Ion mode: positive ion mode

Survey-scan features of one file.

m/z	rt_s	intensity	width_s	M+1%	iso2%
548.287	165	7.1e3	3	38	-
605.315	165	5.9e3	4	-	-
538.533	165	5.5e3	2	-	-
365.865	165	5.3e3	2	-	-
300.197	166	1.3e4	3	34	-
566.832	166	1.0e4	2	76	-
343.541	166	7.7e3	3	55	-
360.209	166	6.1e3	2	-	-
514.804	166	5.1e3	2	62	-
576.802	166	4.6e3	3	-	-
167.549	166	4.5e3	82	-	-
743.836	166	4.3e3	2	131	-
525.867	166	1.4e4	2	-	-
343.132	166	6.7e3	2	-	-
536.803	166	5.7e3	2	-	-
657.577	166	5.5e3	2	-	-
711.352	166	4.3e3	2	-	-
724.354	166	4.1e3	2	-	-
688.779	166	4.0e3	2	-	-
456.485	166	1.8e4	2	-	-
525.668	166	1.1e4	2	-	-
526.065	166	1.1e4	2	-	-
657.083	166	9.0e3	3	-	-
507.934	166	8.0e3	2	85	-
526.271	166	7.7e3	2	-	-
608.310	166	7.7e3	3	-	-
656.836	166	6.9e3	2	125	-
381.204	166	6.7e3	2	45	-
268.090	166	6.4e3	2	-	-
381.454	166	5.0e3	2	-	-
624.297	166	4.8e3	2	-	-
365.189	166	4.5e3	2	-	-
456.235	167	2.1e4	2	-	-
583.316	167	1.4e4	1	104	-
416.201	167	1.2e4	2	45	-
437.988	167	9.0e3	2	-	-
277.802	167	7.9e3	2	-	-
511.299	167	5.1e3	4	-	-
680.359	167	5.1e3	2	-	-
365.392	167	4.4e3	2	-	-
794.442	167	4.4e3	2	-	-
528.615	167	4.2e3	3	-	-
356.683	167	1.1e4	2	-	-
437.739	167	9.9e3	2	-	-
455.574	167	7.9e3	3	81	-
495.768	167	6.4e3	3	-	-
140.998	167	6.3e3	3	-	-
385.554	167	5.5e3	2	-	-
443.425	167	5.1e3	2	-	-
446.260	167	4.6e3	3	-	-
663.882	167	2.4e4	2	71	-
420.762	167	1.6e4	3	50	-
577.832	167	9.2e3	2	58	-
614.360	167	5.5e3	3	-	-
236.999	167	4.8e3	8	-	-
231.907	167	4.5e3	5	-	-
481.494	167	8.4e3	2	-	-
882.570	167	5.0e3	2	54	-
537.537	168	5.9e3	3	-	-
714.350	168	4.5e3	2	-	-
425.749	168	4.4e3	3	-	-
501.283	168	1.1e4	2	-	-
250.605	168	9.4e3	2	-	-
609.299	168	8.2e3	3	45	-
703.365	168	8.2e3	3	-	-
481.751	168	7.9e3	2	-	-
328.167	168	6.9e3	2	50	-
744.891	168	6.5e3	3	79	-
537.288	168	5.9e3	2	63	-
501.791	168	5.7e3	2	-	-
703.192	168	5.5e3	2	102	-
436.253	168	5.3e3	3	57	-
430.434	168	4.8e3	2	-	-
447.596	168	4.6e3	2	82	-
579.160	168	4.6e3	2	-	-
509.585	168	4.0e3	2	-	-
530.757	168	2.2e4	2	63	-
279.092	168	8.7e3	32	-	-
325.191	168	7.1e3	2	-	-
548.128	168	4.2e3	2	-	-
458.251	169	9.8e3	2	52	-
711.306	169	9.2e3	2	65	-
325.184	169	7.0e3	2	-	-
491.745	169	6.8e3	2	-	-
548.323	169	5.8e3	3	-	-
567.273	169	5.2e3	4	-	-
719.374	169	4.9e3	3	85	-
338.881	169	4.6e3	2	49	-
409.707	169	4.2e3	1	-	-
619.978	169	4.0e3	2	128	-
656.685	169	6.3e3	2	-	-
371.158	169	4.8e3	2	-	-
709.368	169	4.7e3	3	120	-
231.904	169	4.1e3	3	-	-
255.945	169	1.1e4	40	-	-
502.235	169	1.0e4	2	85	-
709.621	169	7.3e3	2	-	-
657.350	169	5.5e3	3	-	-
482.258	169	5.1e3	3	-	-
752.842	169	4.3e3	2	79	-
514.887	169	4.1e3	2	-	-
513.300	170	8.6e3	2	34	-
513.049	170	6.6e3	2	61	-
721.882	170	5.3e3	2	87	-
690.360	170	4.1e3	5	-	-
476.304	170	2.1e4	2	-	-
358.730	170	1.3e4	2	53	-
640.705	170	6.4e3	2	59	-
446.732	170	6.1e3	2	56	-
459.277	170	4.1e3	2	-	-
416.259	170	2.4e4	2	69	-
747.911	170	2.1e4	2	75	-
481.261	170	1.6e4	2	50	-
623.885	170	1.3e4	2	70	-
480.785	170	1.2e4	2	-	-
376.209	170	1.1e4	2	38	-
511.594	170	1.0e4	2	84	-
682.359	170	9.6e3	2	62	-
480.532	170	9.5e3	2	79	-
586.817	170	6.9e3	3	-	-
383.946	170	6.1e3	2	44	-
640.380	170	5.8e3	2	51	-
695.344	170	5.3e3	2	-	-
384.198	170	5.2e3	1	-	-
388.549	170	4.8e3	2	-	-
383.274	170	4.8e3	3	-	-
493.287	170	4.6e3	2	-	-
673.352	170	4.2e3	4	58	-
489.766	170	4.2e3	2	-	-
690.349	170	4.2e3	3	-	-
646.842	170	4.1e3	2	-	-
787.473	170	4.0e3	3	-	-
521.507	171	7.2e3	2	-	-
506.233	171	6.4e3	2	-	-
645.319	171	1.0e4	2	31	-
476.742	171	8.2e3	2	-	-
376.563	171	5.8e3	2	58	-
564.334	171	5.2e3	2	75	-
736.887	171	4.9e3	2	74	-
595.784	171	4.7e3	2	-	-
231.907	171	4.4e3	5	-	-
379.537	171	9.3e3	2	-	-
454.247	171	8.1e3	2	90	-
568.801	171	7.1e3	2	-	-
634.984	171	5.1e3	2	132	-
660.352	171	4.9e3	4	-	-
351.538	171	4.9e3	2	-	-
625.822	171	4.6e3	2	84	-
441.266	171	4.4e3	3	50	-
451.265	171	4.4e3	3	-	-
476.993	171	4.2e3	2	-	-
498.544	172	1.5e4	2	-	-
498.293	172	1.4e4	2	55	-
429.263	172	1.3e4	3	54	-
429.517	172	1.2e4	3	-	-
664.050	172	9.8e3	2	109	-
572.019	172	7.9e3	3	112	-
587.313	172	5.9e3	3	-	-
601.313	172	5.6e3	2	-	-
538.284	172	5.6e3	2	-	-
507.239	172	5.1e3	2	-	-
496.629	172	4.7e3	2	-	-
590.302	172	1.5e4	2	63	-
830.889	172	9.7e3	2	86	-
425.438	172	8.7e3	2	-	-
566.914	172	7.8e3	2	-	-
425.689	172	7.7e3	2	32	-
434.194	172	7.1e3	2	-	-
272.936	172	6.1e3	7	-	-
538.527	172	5.8e3	2	-	-
847.902	172	4.9e3	2	97	-
541.752	172	1.2e4	3	53	-
517.511	172	6.8e3	2	-	-
594.617	172	5.2e3	2	87	-
578.258	172	5.1e3	2	76	-
629.842	172	4.6e3	2	74	-
751.899	172	1.1e4	2	90	-
469.753	172	5.5e3	2	-	-
469.499	172	5.2e3	2	-	-
514.586	172	5.0e3	2	-	-
519.302	172	4.9e3	3	-	-
393.954	173	1.2e4	2	-	-
558.314	173	1.1e4	2	98	-
785.394	173	8.6e3	1	98	-
402.685	173	8.5e3	2	-	-
474.909	173	8.1e3	2	-	-
402.939	173	7.9e3	2	-	-
360.187	173	7.6e3	3	59	-
536.914	173	5.4e3	2	71	-
615.663	173	5.2e3	2	-	-
660.339	173	4.8e3	3	-	-
277.635	173	4.6e3	1	-	-
698.363	173	4.1e3	7	56	-
539.775	173	4.1e3	1	85	-
452.280	173	1.5e4	2	44	-
577.299	173	1.2e4	2	89	-
239.966	173	5.9e3	33	-	-
464.989	173	5.0e3	2	-	-
273.951	173	4.4e3	3	-	-
531.788	173	4.3e3	2	82	-
508.308	173	4.1e3	1	-	-
769.731	173	4.1e3	2	81	-
577.554	173	1.4e4	2	36	-
416.248	173	1.1e4	2	-	-
577.304	173	1.1e4	3	97	-
619.650	173	8.7e3	2	91	-
523.272	173	7.1e3	2	-	-
677.996	173	6.5e3	2	102	-
465.242	173	5.7e3	2	-	-
459.650	173	4.6e3	2	-	-
463.587	173	4.2e3	1	103	-
703.364	174	7.4e3	3	91	-
508.999	174	7.3e3	2	-	-
692.372	174	6.8e3	2	73	-
442.263	174	6.7e3	3	-	-
637.868	174	4.9e3	3	92	-
574.302	174	4.5e3	3	-	-
547.783	174	4.3e3	2	-	-
321.481	174	2.3e4	2	50	-
681.379	174	1.7e4	2	75	-
641.029	174	1.0e4	2	-	-
924.473	174	9.6e3	2	46	-
461.749	174	9.1e3	3	-	-
481.280	174	8.7e3	2	-	-
481.026	174	7.4e3	2	51	-
481.718	174	1.6e4	2	46	-
641.694	174	4.8e3	2	-	-
445.258	174	4.0e3	2	-	-
581.060	174	4.0e3	3	100	-
434.230	175	1.5e4	3	46	-
520.332	175	1.4e4	2	-	-
525.289	175	1.3e4	2	-	-
423.257	175	7.2e3	2	44	-
224.075	175	5.1e3	1	-	-
509.236	175	4.2e3	2	-	-
514.793	175	2.0e4	2	49	-
370.545	175	5.3e3	2	71	-
612.506	175	4.3e3	2	-	-
394.858	175	1.9e4	2	-	-
393.210	175	1.7e4	2	-	-
415.568	175	6.1e3	2	85	-
460.270	175	5.0e3	3	-	-
612.716	175	4.4e3	2	-	-
216.083	175	4.3e3	4	-	-
612.313	175	4.0e3	3	-	-
583.803	176	1.9e4	2	53	-
591.787	176	1.7e4	2	58	-
453.249	176	1.4e4	3	74	-
453.501	176	1.3e4	2	-	-
627.670	176	1.2e4	2	106	-
395.200	176	9.8e3	2	38	-
471.763	176	6.4e3	2	-	-
406.199	176	5.9e3	2	-	-
602.778	176	4.7e3	2	-	-
483.760	176	2.4e4	2	53	-
618.342	176	1.2e4	2	-	-
627.679	176	1.2e4	3	108	-
603.994	176	1.1e4	3	108	-
631.375	176	9.1e3	2	30	-
389.199	176	8.8e3	2	89	-
618.835	176	8.0e3	3	-	-
562.624	176	7.3e3	2	-	-
468.710	176	7.0e3	2	65	-
422.223	176	6.8e3	2	-	-
478.248	176	5.7e3	2	-	-
640.332	176	4.8e3	2	-	-
583.292	176	4.7e3	2	-	-
420.576	176	4.0e3	2	-	-
626.150	176	2.2e4	3	-	-
782.428	176	1.6e4	2	54	-
625.947	176	1.4e4	2	-	-
782.175	176	1.0e4	3	135	-
421.971	176	6.8e3	2	-	-
575.305	176	5.2e3	2	-	-
488.939	176	4.9e3	2	-	-
608.562	176	4.5e3	2	-	-
360.211	176	4.1e3	5	-	-
653.350	176	4.0e3	2	-	-
626.347	177	1.7e4	2	-	-
626.551	177	1.4e4	2	-	-
474.291	177	6.0e3	2	-	-
441.265	177	5.4e3	2	-	-
609.312	177	4.6e3	4	-	-
588.298	177	4.1e3	2	-	-
610.846	177	1.8e4	2	-	-
554.067	177	1.5e4	2	-	-
514.802	177	1.4e4	3	-	-
553.814	177	1.1e4	2	-	-
600.853	177	1.1e4	3	39	-
613.283	177	1.0e4	2	69	-
895.396	177	7.4e3	2	-	-
895.144	177	7.3e3	2	73	-
768.906	177	7.2e3	2	102	-
443.454	177	7.0e3	2	-	-
443.651	177	6.3e3	2	-	-
524.469	177	5.0e3	2	-	-
606.321	177	4.1e3	3	-	-
894.896	177	4.0e3	2	-	-
448.212	177	1.7e4	2	69	-
655.083	177	1.1e4	2	48	-
611.355	177	1.0e4	3	-	-
412.882	177	9.6e3	2	57	-
524.274	177	7.9e3	3	-	-
443.255	177	7.9e3	1	-	-
434.221	177	7.8e3	2	40	-
738.083	177	7.0e3	2	131	-
433.967	177	6.7e3	3	-	-
239.969	177	5.5e3	3	-	-
434.475	177	5.0e3	3	-	-
578.282	177	4.7e3	5	70	-
685.999	177	4.4e3	2	-	-
237.002	177	4.4e3	8	-	-
497.791	177	4.2e3	2	75	-
524.070	177	4.2e3	2	-	-
663.715	177	4.1e3	2	-	-
499.893	178	7.4e3	2	-	-
375.173	178	6.9e3	2	47	-
375.422	178	6.6e3	1	-	-
394.228	178	6.6e3	3	-	-
441.767	178	6.5e3	2	-	-
397.200	178	6.2e3	2	48	-
697.345	178	5.8e3	3	-	-
544.519	178	2.5e4	2	-	-
725.350	178	1.2e4	2	113	-
836.392	178	5.6e3	2	82	-
543.637	178	5.1e3	2	-	-
622.330	178	5.0e3	3	69	-
544.767	178	1.5e4	2	-	-
564.358	178	1.3e4	2	-	-
569.312	178	8.0e3	2	-	-
545.021	178	7.5e3	2	-	-
766.388	178	5.4e3	1	-	-
553.758	178	5.0e3	1	-	-
606.856	178	4.6e3	3	71	-
276.126	179	1.3e4	2	-	-
522.204	179	1.2e4	2	-	-
531.734	179	9.4e3	2	46	-
278.618	179	9.1e3	2	-	-
575.047	179	8.2e3	3	-	-
574.797	179	7.1e3	2	84	-
503.234	179	7.0e3	3	53	-
589.301	179	6.4e3	3	-	-
712.370	179	4.6e3	3	-	-
516.276	179	4.6e3	2	-	-
712.609	179	4.4e3	2	-	-
734.350	179	4.1e3	2	94	-
673.347	179	6.3e3	4	58	-
441.293	179	6.2e3	2	-	-
348.472	179	5.5e3	2	-	-
523.934	179	4.3e3	2	-	-
666.343	179	1.9e4	3	-	-
459.982	179	1.5e4	2	-	-
684.817	179	1.4e4	2	62	-
666.748	179	1.2e4	2	-	-
374.228	179	1.2e4	2	-	-
468.967	179	8.8e3	2	-	-
468.714	179	8.4e3	2	77	-
917.451	179	7.1e3	1	98	-
717.784	179	6.5e3	2	-	-
666.951	179	6.5e3	1	-	-
624.623	179	6.2e3	1	97	-
580.949	179	4.8e3	3	102	-
566.635	179	4.0e3	3	-	-
555.357	180	2.6e4	2	65	-
666.550	180	1.5e4	3	-	-
851.947	180	1.1e4	3	81	-
561.791	180	1.0e4	2	-	-
666.146	180	1.0e4	2	26	-
370.573	180	9.8e3	2	-	-
555.628	180	9.4e3	2	-	-
703.781	180	9.1e3	2	-	-
469.529	180	7.6e3	2	84	-
555.461	180	7.0e3	2	-	-
566.343	180	6.0e3	2	63	-
652.320	180	5.0e3	2	100	-
431.248	180	4.8e3	2	-	-
589.551	180	4.7e3	4	-	-
706.799	180	4.5e3	2	82	-
437.253	180	1.2e4	3	37	-
364.230	180	9.5e3	2	-	-
654.865	180	9.4e3	2	-	-
436.912	180	8.5e3	2	-	-
561.541	180	7.4e3	2	67	-
364.559	180	7.1e3	2	-	-
611.319	180	6.1e3	2	-	-
307.679	180	5.0e3	1	-	-
694.297	180	5.0e3	2	132	-
912.732	180	7.4e3	3	168	-
702.695	180	7.0e3	2	92	-
616.665	180	5.9e3	2	-	-
239.966	180	5.8e3	5	-	-
660.339	180	5.5e3	3	-	-
365.139	180	5.1e3	3	-	-
613.823	180	4.4e3	2	83	-
539.961	181	9.3e3	2	-	-
691.329	181	6.7e3	4	-	-
617.333	181	6.0e3	4	-	-
365.144	181	4.8e3	3	-	-
316.055	181	2.3e4	2	-	-
198.939	181	1.8e4	1	-	-
